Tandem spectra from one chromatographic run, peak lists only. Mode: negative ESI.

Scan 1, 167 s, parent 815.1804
89.0416 100
107.9885 24
132.8857 19
150.1134 19
154.1545 18
490.9993 80

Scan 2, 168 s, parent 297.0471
74.9894 3
93.0000 2
131.9209 2
149.0085 63
223.0279 3
264.9846 43
281.0159 22
282.9954 6
297.0473 100

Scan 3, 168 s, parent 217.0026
59.0124 100
132.9806 2
174.9917 36
217.0029 14

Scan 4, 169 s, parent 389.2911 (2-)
59.0124 12
149.0087 3
208.9758 37
266.9641 10
281.0152 2
282.9952 73
283.9960 2
299.0266 100
300.0272 5
301.0058 10
317.0381 4
373.0459 5

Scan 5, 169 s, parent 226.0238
52.8967 2
68.9582 2
69.0424 2
74.9897 3
86.1023 2
150.0081 3
209.9934 3
226.0260 100

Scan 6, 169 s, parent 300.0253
110.9200 5
149.0084 11
150.0085 7
209.9743 8
261.8210 7
267.9605 8
267.9850 9
272.2081 6
282.9953 9
283.9950 100
300.0269 23

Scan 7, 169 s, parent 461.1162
89.0414 74
264.9833 2
281.0157 26
282.9951 6
299.0268 3
339.0044 15
355.0344 8
371.0660 100
445.0847 9
461.1180 4

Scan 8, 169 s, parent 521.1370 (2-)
59.0124 49
89.0414 99
149.0083 3
201.0142 3
223.0298 4
266.9633 4
268.9412 5
281.0166 20
282.9951 30
299.0261 22
339.0037 15
340.9828 100
342.9635 9
355.0347 5
371.0663 100
398.9697 16
415.0020 27
431.0319 43
445.0855 11
449.0432 5
461.1154 12
505.0511 8

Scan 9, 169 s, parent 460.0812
89.0414 96
172.0878 3
264.9841 6
281.0158 35
282.9954 9
327.3464 3
339.0027 17
355.0352 5
357.0141 3
371.0660 100
445.0856 8

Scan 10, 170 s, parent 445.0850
89.0414 100
264.9823 3
266.9628 2
282.9948 14
339.0026 9
355.0350 46
357.0155 9
445.0849 41

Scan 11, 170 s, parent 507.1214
89.0414 57
203.8830 3
236.2109 4
281.0153 17
282.9948 9
299.0288 5
339.0019 9
355.0341 6
357.0126 6
371.0661 100
376.7815 3
406.1296 4
416.9835 5
417.3239 4
445.0840 7
461.1164 18

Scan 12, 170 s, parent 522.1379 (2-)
59.0124 56
89.0414 100
90.0409 11
281.0168 12
282.0163 16
282.9955 15
283.9953 20
299.0269 10
300.0269 15
340.0043 10
340.9825 42
341.9832 82
371.0661 24
372.0670 86
399.9697 11
416.0002 19
431.0321 8
432.0326 51
446.0851 10
450.0453 8
462.1161 14
506.0533 10

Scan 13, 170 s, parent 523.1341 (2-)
59.0124 59
89.0414 100
91.0384 13
281.0163 8
283.0184 8
284.9933 19
301.0246 16
340.9799 34
341.9833 17
342.9825 75
344.9614 9
357.0341 8
371.0663 15
372.0669 12
373.0644 94
400.9671 16
416.9995 22
433.0308 48
447.0846 10
451.0343 13
463.1140 12
507.0522 10

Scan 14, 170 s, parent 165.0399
74.9893 6
91.0206 4
92.9999 5
149.0085 100
165.0399 15

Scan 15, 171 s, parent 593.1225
89.0414 100
163.0605 8
213.7565 5
340.9829 22
393.1419 6
397.2652 5
413.0272 7
415.0061 7
430.6805 5
431.0305 9
512.8267 6
529.1474 5
593.1224 29

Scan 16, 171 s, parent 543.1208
89.0413 59
142.1140 6
162.9315 6
220.2309 7
248.2165 8
281.0165 13
339.0029 8
357.0158 8
371.0657 100
445.0870 8

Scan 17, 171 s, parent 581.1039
59.0124 53
89.0413 23
137.9022 13
150.8479 18
200.9741 15
225.0073 21
282.9955 37
299.0272 100
311.3658 15
340.9836 74
415.0011 21
431.0326 29
491.0025 72
521.0834 90

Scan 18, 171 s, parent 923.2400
89.0414 53
208.9759 2
281.0157 20
282.9946 9
299.0268 13
339.0031 9
355.0327 7
357.0140 2
371.0661 100
375.0220 2
389.0760 2
445.0857 11
461.1162 32

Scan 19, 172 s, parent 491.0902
69.8842 43
131.8232 44
144.0138 51
145.1865 43
268.9435 89
285.3038 49
342.9624 82
358.9907 55
449.0422 100

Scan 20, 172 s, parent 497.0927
63.8437 77
65.4657 73
72.7746 75
75.8834 81
107.7190 77
181.6856 87
371.0656 100

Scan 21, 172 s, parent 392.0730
50.0457 9
136.0920 10
210.9702 12
211.9752 12
283.9953 24
284.9941 24
285.9936 57
300.0263 32
301.0234 43
302.0249 100

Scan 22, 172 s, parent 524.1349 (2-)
59.0124 60
61.9869 65
89.0415 100
90.0406 12
91.0385 14
284.0193 11
284.9933 12
285.9955 11
300.0275 11
301.0253 16
340.9810 9
341.9836 18
342.9796 34
343.9807 43
366.0935 10
372.0675 11
373.0651 29
374.0645 67
417.9962 18
433.0312 14
434.0314 43
464.1146 13

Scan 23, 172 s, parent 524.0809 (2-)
59.0124 70
61.9868 60
89.0414 93
90.0406 19
91.0383 20
241.3122 10
266.0284 10
296.5345 13
302.0263 16
341.9842 31
342.9791 36
343.9807 76
363.0372 13
372.0707 13
373.0640 34
374.0651 96
418.0036 22
434.0330 51
448.0818 15
464.1112 13
508.0486 18
524.0798 100

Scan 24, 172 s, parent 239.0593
74.9893 3
91.0207 10
92.9999 2
223.0279 100

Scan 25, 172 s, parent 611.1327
53.9854 5
89.0415 23
99.0066 6
238.2353 6
282.9961 11
340.9828 75
353.7746 8
398.9710 9
415.0025 20
431.0299 33
521.0830 100
575.4984 9

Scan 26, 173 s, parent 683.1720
66.0393 9
89.0415 100
114.9894 10
304.1507 10
340.9845 13
342.3282 11
413.0233 18
588.0554 11
591.6398 14
593.1229 62

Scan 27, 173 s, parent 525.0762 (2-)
58.2456 13
59.0124 74
61.9870 30
84.9681 15
87.2194 15
89.0414 85
120.0940 17
128.3781 17
191.6043 15
218.7715 15
252.6808 16
296.0230 19
342.9814 36
343.9807 19
344.9802 39
375.0604 100
435.0290 21
438.6089 18
525.0817 90

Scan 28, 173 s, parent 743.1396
60.0021 4
89.0414 61
127.1094 5
490.9993 100
563.0380 22
565.0155 7
574.8265 5
653.0914 37
655.3106 4

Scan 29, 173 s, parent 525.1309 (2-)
59.0124 52
60.4923 16
60.9666 16
61.9869 71
72.8078 17
81.7851 18
89.0413 100
91.0383 28
100.2019 16
342.9776 28
343.9828 24
344.9819 28
373.0640 27
375.0635 89
407.6501 19
435.0277 27

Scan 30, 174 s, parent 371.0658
89.0414 100
149.0085 4
223.0279 10
264.9844 4
281.0161 20
282.9949 5
339.0030 13
371.0663 21

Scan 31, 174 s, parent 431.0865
51.0753 8
72.8975 10
76.1041 10
89.0414 40
180.1601 10
184.7968 11
208.9758 22
282.9948 94
299.0271 100
309.8235 10
341.0733 43
371.0674 13

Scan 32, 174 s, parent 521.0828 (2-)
59.0124 52
89.0414 90
107.4274 3
208.9766 5
268.9421 5
281.0160 20
282.9955 28
299.0267 22
301.8539 4
339.0039 12
340.9827 100
342.9612 11
355.0354 4
371.0658 95
398.9711 12
415.0014 21
431.0322 42
445.0833 10
449.0442 5
461.1169 10
505.0525 6
521.0822 57

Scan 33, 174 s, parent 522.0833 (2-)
59.0124 48
59.0151 7
89.0415 100
90.0407 8
282.0182 19
282.9954 15
283.9962 16
299.0256 9
300.0277 15
340.0031 10
340.9829 31
341.9829 67
343.9620 9
371.0664 28
372.0668 91
399.9698 14
416.0027 23
431.0336 9
432.0325 43
446.0855 12
462.1176 19
522.0834 75

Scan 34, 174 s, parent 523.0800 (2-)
59.0124 61
89.0414 100
91.0383 10
281.0176 12
284.9939 17
299.0259 10
301.0257 10
340.9808 29
341.9828 20
342.9816 76
344.9611 7
359.0123 7
371.0672 14
372.0672 16
373.0644 85
400.9667 13
417.0008 22
433.0312 43
447.0846 10
463.1137 15
507.0502 8
523.0807 87

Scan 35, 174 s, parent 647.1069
55.0497 15
81.9207 18
112.0276 19
114.1286 17
122.9942 19
217.1357 17
340.9823 59
431.0342 28
505.3345 19
521.0822 100
527.7161 19

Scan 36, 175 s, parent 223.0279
74.9893 6
92.9998 2
149.0083 3
206.9962 3
223.0280 100

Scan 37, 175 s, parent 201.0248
59.0124 100
157.0348 6
159.0142 6
201.0248 12

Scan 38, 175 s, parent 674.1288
61.9870 100
247.9707 7
365.8587 7
473.9272 9
491.9976 14
492.9987 26
493.9986 55

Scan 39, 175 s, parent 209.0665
76.0795 2
128.0475 3
149.0085 100
167.0193 7

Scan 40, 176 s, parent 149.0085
65.0130 1
74.9893 7
93.0000 7
149.0085 100

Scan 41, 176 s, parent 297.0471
74.9892 2
149.0085 74
212.1973 2
223.0286 3
264.9847 46
281.0163 26
282.9956 6
297.0474 100

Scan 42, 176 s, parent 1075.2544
151.1243 31
158.9402 31
297.8449 29
340.9823 30
358.9889 27
433.0288 27
519.3197 31
521.0838 100
522.0846 55
523.0828 89
598.4827 31

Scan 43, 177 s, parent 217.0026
59.0124 100
98.0922 2
132.9810 3
160.9263 3
174.9916 40
217.0017 14

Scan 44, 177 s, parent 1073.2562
283.9984 13
338.2448 11
340.9836 17
521.0826 100
573.7549 11
621.1718 12
631.0325 11

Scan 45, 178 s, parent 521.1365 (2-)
59.0123 8
89.0414 54
149.0089 3
266.9641 5
268.9430 3
281.0159 4
282.9946 20
299.0254 3
339.0028 3
340.9827 100
342.9635 10
371.0664 17
398.9705 15
415.0023 25
431.0329 49
431.0922 3
433.0087 3
449.0439 4
461.1147 4
505.0526 7
539.0978 2

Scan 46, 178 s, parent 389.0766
59.0123 13
92.9999 2
148.9974 3
149.0079 11
151.0066 3
165.0401 9
167.0370 4
183.1693 2
208.9758 35
266.9635 9
281.0154 3
282.9954 67
283.0273 3
299.0265 100
301.0057 8
317.0368 4
373.0439 3

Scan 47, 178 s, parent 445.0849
89.0414 100
163.0608 3
282.9951 12
339.0031 10
355.0349 45
357.0151 6
445.0850 41

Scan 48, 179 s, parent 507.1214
57.9467 9
89.0415 73
162.8839 10
281.0155 20
371.0661 100
453.6515 13
461.1180 27

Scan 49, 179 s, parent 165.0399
74.9893 6
91.0207 4
92.9999 6
149.0085 100
165.0399 16

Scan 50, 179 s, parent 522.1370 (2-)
59.0123 8
89.0414 55
90.0406 6
266.9629 4
282.9954 16
283.9944 14
294.8746 3
340.9820 47
341.9831 100
342.9610 7
343.9630 8
371.0650 4
372.0679 11
398.9719 3
399.9721 20
415.0015 6
416.0011 32
417.9810 3
431.0338 15
432.0328 62
450.0449 8
506.0507 13

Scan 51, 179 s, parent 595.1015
52.9831 9
89.0415 100
105.0014 11
134.9536 13
138.9617 12
181.0633 11
197.1721 12
342.9629 13
398.9677 12
414.9998 68
436.9176 11
476.7253 11
505.0495 76
505.2522 14
520.0289 12
523.0616 13
524.2868 12

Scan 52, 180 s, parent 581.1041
85.0886 6
89.0415 37
178.9051 8
282.9960 18
340.9824 73
398.9695 18
399.2360 8
414.9992 19
431.0327 33
445.0831 10
449.0470 12
491.0021 37
521.0829 100

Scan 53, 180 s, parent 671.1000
89.0410 2
490.9998 100

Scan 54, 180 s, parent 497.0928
72.6251 59
75.0052 63
92.1527 100
248.6467 68

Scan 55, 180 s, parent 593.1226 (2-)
51.1273 10
60.1677 10
73.3261 11
84.7773 13
89.0413 100
143.8499 13
216.8273 12
252.0839 11
287.8814 11
297.3513 12
340.9834 16
381.1718 14
431.0302 16
593.1229 23

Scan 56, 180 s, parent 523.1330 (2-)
89.0414 61
91.0382 9
270.9399 4
282.9952 11
283.9960 4
284.9926 15
340.9823 40
341.9823 29
342.9812 100
343.9624 4
344.9607 10
373.0676 4
400.9692 15
415.0028 4
415.9998 5
416.9996 33
431.0309 7
432.0339 7
433.0311 65
435.0110 3
451.0416 9
507.0510 12

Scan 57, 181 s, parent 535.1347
53.8929 15
86.0423 19
89.0414 100
137.1797 18
169.0307 24
224.8490 19
355.0348 59
445.0846 76

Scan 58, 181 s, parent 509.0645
147.1074 15
225.2276 13
268.9420 30
342.9633 46
358.9933 39
377.0038 16
403.0234 16
404.8079 15
449.0429 100

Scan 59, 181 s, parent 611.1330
52.0151 2
89.0413 28
97.1208 3
198.9116 3
282.9958 10
340.9826 62
342.9620 6
398.9699 10
415.0016 17
431.0347 29
449.0415 5
505.0506 6
521.0831 100

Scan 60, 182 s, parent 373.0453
74.9897 12
89.0415 33
91.0206 96
93.0002 15
107.9265 11
141.1568 11
204.0598 10
225.0067 22
271.3247 10
282.9955 100
327.9490 11
357.0141 56
358.9926 13
373.0446 46

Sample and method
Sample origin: Homo sapiens
MS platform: Thermo Scientific Q Exactive Orbitrap
Run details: treatment: intracerebroventricular transplantation of allogeneic neural stem cells; material: cerebrospinal fluid; time: 1 month after transplantation; method: lipidomics negative mode; clinical group: secondary progressive multiple sclerosis; time group: FU1
Dataset: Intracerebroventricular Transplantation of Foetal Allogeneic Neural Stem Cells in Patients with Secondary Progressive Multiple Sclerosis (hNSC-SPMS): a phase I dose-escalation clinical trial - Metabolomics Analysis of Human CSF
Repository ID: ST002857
